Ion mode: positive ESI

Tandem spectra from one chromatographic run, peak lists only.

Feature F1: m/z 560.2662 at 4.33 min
[51.051,0.04]
[70.065,0.05]
[74.972,0.05]
[84.081,0.06]
[86.097,0.11]
[90.080,0.04]
[283.809,0.06]
[287.158,0.05]
[337.249,0.07]
[337.920,0.06]
[560.264,1.00]

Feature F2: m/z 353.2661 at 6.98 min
[67.055,0.07]
[80.948,0.15]
[81.070,0.08]
[95.085,0.11]
[103.075,0.17]
[121.101,0.11]
[261.222,0.16]
[353.268,1.00]

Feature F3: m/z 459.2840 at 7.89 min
[83.039,0.04]
[165.091,0.17]
[365.304,0.07]
[419.120,0.16]
[459.285,1.00]

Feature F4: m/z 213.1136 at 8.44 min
[86.952,0.03]
[88.076,0.16]
[145.043,0.04]
[213.114,1.00]

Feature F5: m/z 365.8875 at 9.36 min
[62.982,0.32]
[65.028,0.05]
[70.918,0.05]
[90.977,0.34]
[129.988,1.00]
[176.869,0.06]
[184.889,0.21]
[232.795,0.05]

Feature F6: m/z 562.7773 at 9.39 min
[90.977,1.00]
[123.836,0.06]
[158.964,0.57]
[187.062,0.06]
[226.952,0.21]
[361.059,0.06]
[422.173,0.08]
